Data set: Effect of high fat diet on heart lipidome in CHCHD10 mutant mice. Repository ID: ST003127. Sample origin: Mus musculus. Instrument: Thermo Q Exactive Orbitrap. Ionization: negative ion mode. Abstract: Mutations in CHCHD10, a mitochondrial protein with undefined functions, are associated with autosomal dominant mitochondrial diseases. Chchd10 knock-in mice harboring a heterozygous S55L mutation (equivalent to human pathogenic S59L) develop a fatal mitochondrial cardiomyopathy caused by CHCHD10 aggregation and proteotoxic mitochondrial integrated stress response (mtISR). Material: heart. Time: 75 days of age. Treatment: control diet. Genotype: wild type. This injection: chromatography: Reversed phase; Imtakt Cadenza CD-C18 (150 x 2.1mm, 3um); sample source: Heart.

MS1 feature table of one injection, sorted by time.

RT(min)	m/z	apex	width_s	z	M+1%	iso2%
14.25	634.8816	7.1e4	5	-	-	-
14.25	690.0045	6.9e4	13	-	-	-
14.27	1095.5087	7.3e4	9	-	-	-
14.29	734.4764	5.9e5	13	1	45	-
14.29	309.1705	6.4e4	21	-	-	-
14.29	935.5202	6.2e4	9	-	-	-
14.29	1089.4944	5.6e4	21	-	-	-
14.31	854.4975	1.1e5	10	1	57	-
14.33	632.4926	2.8e5	14	1	44	-
14.33	1078.5225	1.6e5	14	-	-	-
14.33	790.5015	8.5e4	9	-	-	-
14.33	1000.5053	8.3e4	14	1	37	-
14.33	949.5054	7.7e4	10	-	-	-
14.33	802.4649	6.9e4	6	-	-	-
14.33	919.5519	6.2e4	12	-	-	-
14.33	473.2822	5.9e4	13	-	-	-
14.35	915.4786	1.1e5	9	1	69	-
14.35	861.4897	8.1e4	10	-	-	-
14.35	214.3829	6.1e4	7	-	-	-
14.37	993.4931	2.7e5	12	1	52	-
14.37	987.4772	1.4e5	13	-	-	-
14.37	1055.4619	7.4e4	7	-	-	-
14.39	942.4959	4.0e5	12	1	45	20
14.39	745.5033	8.8e4	10	-	-	-
14.39	347.0396	6.9e4	44	-	-	-
14.39	842.5384	6.5e4	6	-	-	-
14.41	893.5355	8.0e4	22	-	-	-
14.41	1009.4739	7.7e4	20	-	-	-
14.41	831.5010	5.6e4	7	-	-	-
14.43	878.4965	1.8e5	12	1	64	28
14.43	1010.4816	9.9e4	20	1	70	-
14.43	988.4802	6.2e4	9	1	84	-
14.43	895.4831	6.0e4	8	-	-	-
14.43	998.4481	5.9e4	6	-	-	-
14.45	736.4876	1.1e5	16	-	-	-
14.45	816.5181	8.7e4	9	1	59	-
14.45	1165.7203	7.6e4	14	-	-	-
14.47	1081.4817	1.0e5	16	-	-	-
14.47	346.0553	5.6e4	28	-	-	-
14.49	981.5047	7.4e4	12	1	57	-
14.49	838.5169	5.7e4	11	-	-	-
14.51	1013.4931	2.3e5	13	1	61	-
14.51	967.4959	1.8e5	13	-	-	-
14.51	1087.4957	1.5e5	16	1	56	-
14.51	917.5339	1.2e5	13	-	-	-
14.51	220.8857	1.1e5	12	-	-	-
14.51	1050.4390	9.9e4	15	1	55	-
14.51	1035.4834	9.8e4	13	-	-	-
14.51	983.4595	9.6e4	16	-	-	-
14.51	950.5905	7.6e4	12	-	-	-
14.51	248.9212	7.0e4	15	-	-	-
14.53	821.5342	6.2e5	12	1	56	16
14.53	968.5117	5.7e5	15	1	58	20
14.53	1019.5091	5.4e5	14	1	47	21
14.53	231.9315	3.8e5	94	-	-	-
14.53	768.4975	2.7e5	13	1	72	23
14.53	845.4697	2.4e5	14	-	-	-
14.53	941.4916	2.0e5	15	-	-	-
14.53	1271.7471	2.0e5	13	1	79	30
14.53	883.4629	1.8e5	9	-	-	-
14.53	896.4663	1.7e5	15	1	64	-
14.53	1036.4966	1.6e5	14	-	-	-
14.53	890.4493	1.1e5	12	-	-	-
14.53	1104.4829	8.6e4	12	-	-	-
14.53	235.9256	8.0e4	5	-	-	-
14.53	1082.4839	7.4e4	14	-	-	-
14.53	1024.4604	6.8e4	10	-	-	-
14.53	858.4744	6.3e4	8	-	-	-
14.54	1197.7486	7.3e4	11	1	65	-
14.54	985.4589	6.8e4	16	1	72	-
14.54	982.4526	6.7e4	14	-	-	-
14.54	844.4547	6.7e4	14	-	-	-
14.54	823.4901	6.2e4	12	1	35	-
14.56	828.4804	6.7e5	14	1	49	20
14.56	797.5349	2.2e5	15	-	-	-
14.56	1003.4940	9.6e4	14	-	-	-
14.56	992.5640	6.8e4	9	1	70	-
14.56	964.4555	6.3e4	15	1	73	-
14.58	909.5518	5.5e5	16	1	50	18
14.58	924.5765	5.2e5	11	1	53	17
14.58	806.5345	1.2e5	22	1	47	-
14.58	846.4734	9.5e4	15	-	-	-
14.58	1037.5025	9.3e4	13	-	-	-
14.58	818.4508	8.1e4	13	1	56	-
14.58	878.5927	7.6e4	11	1	48	-
14.58	977.5381	7.1e4	12	-	-	-
14.60	916.5321	1.9e5	13	-	-	-
14.60	842.5135	1.3e5	13	1	55	-
14.60	913.4572	6.2e4	13	1	91	-
14.68	446.3764	6.5e4	12	1	44	-
14.72	901.5075	5.5e5	11	1	43	15
14.72	782.4983	5.0e5	13	1	52	12
14.72	904.5336	2.5e5	12	1	58	17
14.72	748.5136	2.0e5	12	1	43	11
14.72	918.4968	1.9e5	11	1	38	34
14.72	693.4713	1.4e5	12	1	51	-
14.72	853.5346	1.4e5	11	1	54	27
14.72	907.5347	8.0e4	16	-	-	-
14.72	826.5157	7.8e4	9	1	39	35
14.72	917.4849	7.7e4	7	-	-	-
14.72	972.5208	7.3e4	13	1	57	-
14.72	986.4806	6.7e4	9	-	-	-
14.72	891.4778	6.1e4	8	1	49	-
14.74	969.4909	1.6e5	7	1	48	-
14.74	917.5680	8.4e4	13	-	-	-
14.74	963.4763	6.5e4	12	-	-	-
14.74	1004.1873	6.3e4	11	1	65	35
14.76	968.5633	1.8e5	12	1	55	19
14.76	804.4810	6.0e4	8	1	63	-
14.76	890.5488	5.5e4	9	-	-	-
14.78	832.5511	1.3e5	13	-	-	-
14.80	910.5156	1.1e5	14	-	-	-
14.80	1071.5093	7.5e4	14	-	-	-
14.82	935.5367	4.4e5	14	1	59	17
14.82	1054.5239	1.5e5	14	1	86	-
14.82	1066.4816	6.1e4	10	1	68	-
14.84	980.5183	3.1e5	13	1	54	20
14.84	934.5216	3.0e5	13	-	-	-
14.84	790.5409	2.6e5	9	1	50	17
14.84	1048.5051	1.5e5	14	1	65	33
14.84	212.6432	1.2e5	12	-	-	-
14.84	976.5051	1.1e5	12	-	-	-
14.84	970.5171	8.3e4	12	1	55	-
14.84	991.6393	7.2e4	7	1	72	-
14.84	1070.4961	5.7e4	10	-	-	-
14.84	1116.4922	5.7e4	13	-	-	-
14.86	986.5351	6.3e5	13	1	52	17
14.86	902.5292	2.8e5	9	1	44	-
14.86	908.5179	2.2e5	14	1	31	-
14.86	1003.5240	1.8e5	13	1	61	28
14.86	964.5398	7.6e4	13	-	-	-
14.86	742.4825	6.3e4	7	-	-	-
14.88	720.4904	2.0e5	21	-	-	-
14.88	1002.5079	1.4e5	10	-	-	-
14.88	995.5068	1.1e5	12	1	52	58
14.88	1037.4908	9.0e4	15	1	81	-
14.88	989.4929	8.9e4	8	-	-	-
14.90	927.5221	5.2e5	12	1	51	16
14.90	998.4900	1.5e5	12	1	71	-
14.90	695.4654	1.3e5	15	1	66	-
14.90	921.5577	1.1e5	12	-	-	-
14.90	803.5548	8.1e4	12	-	-	-
14.90	1012.4962	6.4e4	6	-	-	-
14.91	944.5100	1.3e5	10	1	48	-
14.93	719.4871	5.1e5	21	-	-	-
14.93	930.5452	7.5e4	6	-	-	-
14.93	965.5389	5.8e4	5	-	-	-
14.95	862.5620	6.5e5	20	1	59	24
14.95	944.5619	1.7e5	12	1	77	-
14.95	710.4776	8.2e4	13	1	26	-
14.95	204.4012	5.6e4	5	-	-	-
14.95	721.4929	5.5e4	15	-	-	-
14.97	1592.0686	3.6e5	10	1	103	52
14.97	895.5343	2.2e5	12	1	56	26
14.97	1045.4208	8.5e4	12	1	59	-
14.99	808.5498	1.6e5	12	1	62	-
14.99	1542.0521	1.1e5	13	1	84	-
14.99	221.1542	7.9e4	27	-	-	-
15.01	932.4408	8.7e4	15	-	-	-
15.01	837.4908	7.5e4	14	-	-	-
15.01	312.1718	6.1e4	55	-	-	-
15.03	849.5043	4.0e5	14	1	37	9
15.03	884.4845	3.3e5	15	1	48	18
15.03	934.4375	1.5e5	14	1	65	58
15.03	991.4763	1.4e5	19	1	43	-
15.03	787.0825	6.3e4	8	-	-	-
15.03	937.5224	5.5e4	9	-	-	-
15.05	916.4656	4.4e5	15	1	60	22
15.05	1596.0008	3.4e5	10	1	80	46
15.05	939.4729	2.1e5	15	-	-	-
15.05	938.4569	1.9e5	15	-	-	-
15.05	900.4886	1.6e5	12	-	-	-
15.05	886.4325	1.0e5	3	-	-	-
15.05	973.5927	1.0e5	10	-	-	-
15.05	473.2819	7.8e4	16	-	-	-
15.05	785.9341	6.0e4	7	-	-	-
15.05	1566.0535	5.8e4	16	1	124	-
15.05	646.5088	5.5e4	12	-	-	-
15.07	526.4473	4.6e5	10	1	54	16
15.07	984.4536	2.2e5	14	-	-	-
15.07	973.4416	1.6e5	14	1	72	-
15.07	764.5238	1.3e5	15	1	55	-
15.07	931.4378	9.5e4	15	-	-	-
15.07	650.9486	8.6e4	15	1	43	-
15.07	1557.0158	5.6e4	10	-	-	-
15.09	543.4377	3.6e5	10	1	46	16
15.09	906.4670	1.5e5	15	1	50	-
15.09	516.4182	1.3e5	13	1	51	45
15.09	912.4534	1.1e5	16	1	48	51
15.09	812.4857	1.1e5	13	-	-	-
15.09	1475.0617	9.3e4	8	1	78	60
15.09	700.5730	8.4e4	8	1	56	-
15.09	933.4538	7.4e4	15	-	-	-
15.09	1006.4429	7.3e4	16	-	-	-
15.09	594.4341	7.3e4	8	-	-	-
15.09	977.4358	6.7e4	8	-	-	-
15.11	870.4697	3.6e5	14	-	-	-
15.11	765.5769	1.3e5	9	-	-	-
15.11	940.4754	1.3e5	14	-	-	-
15.11	1052.4400	8.2e4	14	1	66	-
15.11	1058.4571	8.1e4	8	-	-	-
15.11	887.4604	7.5e4	14	-	-	-
15.13	844.4664	3.1e5	17	1	62	41
15.13	990.4679	1.9e5	16	-	-	-
15.13	758.4976	1.5e5	13	1	48	-
15.13	985.4575	1.4e5	13	-	-	-
15.13	778.5035	1.1e5	12	1	68	-
15.13	1035.5760	1.0e5	9	1	56	-
15.13	1007.4606	8.6e4	12	-	-	-
15.13	1001.4400	6.1e4	9	-	-	-
15.13	929.4409	5.6e4	14	-	-	-
15.15	795.5180	4.3e5	11	1	55	19
15.15	832.5138	3.2e5	13	-	-	-
15.15	834.5656	1.9e5	12	1	46	-
15.15	750.5391	9.4e4	12	-	-	-
15.15	956.4626	5.9e4	7	1	67	-
15.17	893.5642	1.1e5	22	-	-	-
15.17	1398.8104	1.1e5	11	1	65	30
15.17	1002.4257	7.1e4	15	-	-	-
15.17	673.5232	5.6e4	11	-	-	-
15.21	821.4715	8.6e4	11	1	65	-
15.22	804.4805	2.7e5	11	1	40	19
15.22	1568.0685	1.2e5	12	1	74	-
15.22	901.5092	7.1e4	15	-	-	-
15.22	602.4828	6.1e4	13	1	35	-
15.22	847.5500	5.8e4	9	-	-	-
15.22	744.4970	5.5e4	9	-	-	-
15.24	892.5304	1.1e5	24	-	-	-
15.26	1048.5051	5.9e4	8	1	80	-
15.28	784.5137	2.8e5	14	1	41	-
15.28	823.5512	1.5e5	9	-	-	-
15.28	878.5311	1.2e5	15	-	-	-
15.28	1024.5050	9.3e4	10	1	53	90
15.28	974.4916	7.9e4	12	-	-	-
15.28	946.5196	5.5e4	12	-	-	-
15.30	858.5650	5.7e5	13	1	37	10
15.30	820.5131	2.8e5	15	1	56	-
15.30	911.5365	2.4e5	14	1	75	-
15.30	868.5288	1.4e5	14	-	-	-
15.30	1030.5234	1.1e5	15	1	56	91
15.30	1013.4935	7.4e4	15	-	-	-
15.30	926.5496	5.9e4	15	-	-	-
15.32	913.5405	3.6e5	13	1	44	-
15.32	962.5353	3.2e5	15	1	53	97
15.32	956.5175	1.7e5	13	1	53	106
15.32	766.5365	1.7e5	9	1	47	-
15.32	886.5155	1.7e5	12	1	48	31
15.32	910.5179	1.4e5	13	-	-	-
15.32	928.5276	1.3e5	13	1	32	-
15.32	979.5253	1.0e5	14	1	93	105
15.32	978.5085	7.3e4	12	-	-	-
15.32	954.5054	7.2e4	16	1	51	-
15.32	207.1432	6.6e4	12	-	-	-
15.32	846.5282	6.5e4	13	-	-	-
15.34	816.5315	4.0e5	15	1	66	47
15.34	249.9780	2.9e5	6	-	-	-
15.34	235.9258	1.4e5	7	-	-	-
15.34	804.5184	7.0e4	15	-	-	-
15.34	973.4910	6.0e4	9	-	-	-
15.36	790.5398	2.2e5	15	1	58	-
15.36	828.4808	1.8e5	14	-	-	-
15.36	828.4953	6.6e4	7	-	-	-
15.36	948.5212	6.5e4	16	-	-	-
15.36	879.5352	5.7e4	13	-	-	-
15.38	819.5342	8.1e4	16	-	-	-
15.40	927.5226	1.6e5	13	-	-	-
15.42	1597.0517	7.8e4	10	1	55	-
15.42	686.4768	7.0e4	10	1	51	-
15.44	926.5918	3.6e5	14	1	59	21
15.44	1527.0630	1.5e5	9	1	92	43
15.44	829.4793	1.5e5	13	-	-	-
15.44	1575.0719	1.5e5	9	1	79	54
15.44	880.5333	9.9e4	13	1	50	-
15.44	943.4476	8.2e4	14	1	60	-
15.44	690.0049	5.9e4	48	-	-	-
15.46	836.5220	2.9e5	12	1	60	-
15.46	865.4615	8.5e4	12	1	47	-
15.46	1533.0181	6.5e4	11	1	94	-
15.48	1492.0112	2.2e5	11	1	97	47
15.48	844.4222	1.9e5	9	1	52	-
15.48	886.4321	8.4e4	13	1	75	57
15.48	912.4082	6.5e4	8	1	48	-
15.48	1065.9949	5.8e4	28	-	-	-
15.50	763.5609	6.4e5	13	1	47	-
15.50	830.4812	5.7e5	13	1	47	11
15.50	881.4777	3.9e5	13	1	47	18
15.50	909.5511	2.3e5	13	-	-	-
15.50	803.4615	1.9e5	12	1	49	34
15.50	875.4602	1.8e5	13	1	52	-
15.50	843.4783	1.3e5	12	1	53	-
15.50	949.4638	1.2e5	12	1	44	-
15.50	897.4547	1.1e5	13	-	-	-
15.50	1513.9897	1.0e5	9	1	115	53
15.50	808.5505	8.2e4	15	1	37	-
15.52	1068.6683	7.3e4	14	1	57	-
15.52	871.4467	6.7e4	11	-	-	-
15.54	898.4662	1.3e5	12	-	-	-
15.54	829.4660	1.3e5	8	-	-	-
15.54	786.4781	7.8e4	9	-	-	-
15.54	970.5245	6.2e4	9	-	-	-
15.56	718.4821	6.6e5	12	1	39	16
15.56	1165.6899	1.9e5	15	1	81	37
15.56	953.5383	1.8e5	11	1	47	17
15.56	910.5581	1.7e5	16	-	-	-
15.56	1263.7171	1.2e5	12	-	-	-
15.56	969.5643	1.1e5	14	1	80	-
15.56	920.5550	7.4e4	9	-	-	-
15.56	868.5534	7.2e4	7	-	-	-
15.57	935.5360	6.8e4	12	-	-	-
15.59	839.5060	2.8e5	13	1	39	-
15.59	939.5247	1.9e5	11	1	57	23
15.59	986.5370	6.8e4	14	-	-	-
15.61	838.5604	6.2e5	15	1	54	18
15.61	748.4890	3.5e5	12	1	54	18
15.61	832.5496	3.1e5	12	1	55	-
15.61	860.5815	2.3e5	13	1	52	-
15.61	1264.7168	1.3e5	12	1	64	-
15.61	948.4982	8.4e4	7	1	19	-
15.61	906.5494	8.0e4	13	1	49	-
15.61	907.4935	7.9e4	12	-	-	-
15.61	1315.7112	5.8e4	11	1	92	-
15.63	880.5103	2.7e5	12	1	43	17
15.63	1247.7237	2.6e5	12	1	78	29
15.63	602.4823	1.7e5	13	1	41	-
15.63	866.5918	1.1e5	11	1	60	-
15.63	897.5014	1.1e5	8	-	-	-
15.63	634.8811	9.9e4	27	1	38	-
15.63	847.5477	7.8e4	21	-	-	-
15.63	326.1874	7.6e4	63	-	-	-
15.63	829.4801	6.2e4	9	-	-	-
15.63	602.8913	5.6e4	11	1	56	-
15.67	712.4927	3.9e5	13	1	47	12
15.67	808.5143	3.1e5	18	1	53	-
15.67	777.5275	2.4e5	12	-	-	-
15.67	898.5525	1.9e5	18	1	30	-
15.67	822.5316	1.6e5	16	-	-	-
15.67	248.9216	7.4e4	33	-	-	-
15.67	851.5185	6.8e4	12	-	-	-
15.67	914.4558	5.9e4	15	-	-	-
15.67	265.1474	5.7e4	28	-	-	-
15.67	960.4528	5.6e4	13	1	78	-
15.69	860.4948	1.4e5	13	1	55	-
15.69	297.1528	1.1e5	58	-	-	-
15.69	911.4966	8.3e4	11	1	45	-
15.69	905.4810	8.3e4	11	1	53	-
15.69	1539.0354	8.2e4	8	1	103	66
15.69	925.5400	7.7e4	7	-	-	-
15.69	846.4700	7.6e4	13	-	-	-
15.69	915.4697	6.4e4	12	-	-	-
15.69	1526.0230	5.7e4	6	1	70	-
15.69	762.5797	5.5e4	9	-	-	-
15.71	847.4865	2.9e5	11	1	45	-
15.71	825.5044	1.0e5	12	1	31	-
15.71	820.4681	8.8e4	13	1	55	55
15.71	1508.0908	8.4e4	11	1	91	54
15.71	966.4663	5.7e4	8	1	81	-
15.73	902.5919	7.3e5	11	1	53	18
15.73	843.5097	3.3e5	12	1	45	-
15.73	838.5192	3.1e5	12	-	-	-
15.73	821.5278	2.9e5	13	-	-	-
15.73	898.4846	2.0e5	12	1	44	25
15.73	837.4932	1.4e5	13	-	-	-
15.73	868.5316	1.4e5	7	-	-	-
15.73	816.5207	1.1e5	10	-	-	-
15.73	892.4663	1.1e5	11	1	43	60
15.73	1517.0549	1.0e5	8	1	101	59
15.73	931.4949	1.0e5	12	2	94	-
15.73	859.4864	1.0e5	14	-	-	-
15.73	811.4983	8.3e4	12	-	-	-
15.73	1530.0688	7.6e4	8	1	86	-
15.73	971.5790	7.1e4	11	-	-	-
15.73	873.4986	7.0e4	13	1	33	-
15.73	362.8750	6.0e4	20	-	-	-
15.73	784.5496	5.8e4	7	-	-	-
15.75	744.4982	6.9e5	13	-	-	-
15.75	802.5456	2.6e5	13	-	-	-
15.75	950.5844	6.3e4	9	1	56	-
15.77	740.5231	6.0e4	12	-	-	-
15.77	688.4583	5.6e4	8	1	57	-
15.79	893.5666	6.4e5	8	1	41	-
15.79	1221.7467	2.4e5	10	1	70	25
15.79	1012.5488	2.0e5	7	1	74	-
15.79	1585.1192	1.3e5	7	1	92	-
15.79	842.4947	1.2e5	9	-	-	-
15.79	960.5369	1.1e5	6	-	-	-
15.79	928.5446	9.4e4	7	1	37	-
15.79	1029.5392	7.8e4	6	1	47	-
15.79	858.5184	7.6e4	7	-	-	-
15.79	1081.5494	7.4e4	6	-	-	-
15.79	795.5584	6.4e4	7	-	-	-
15.79	778.5321	6.2e4	13	-	-	-
15.81	801.5485	6.8e5	14	-	-	-
15.81	890.5548	4.3e5	10	1	61	21
15.81	866.5477	3.1e5	8	-	-	-
15.81	961.5513	2.0e5	6	-	-	-
15.81	820.5507	1.7e5	12	-	-	-
15.81	856.5088	1.7e5	6	-	-	-
15.81	778.5692	1.2e5	9	-	-	-
15.81	803.5459	1.1e5	12	-	-	-
15.81	1566.9643	1.0e5	61	-	-	-
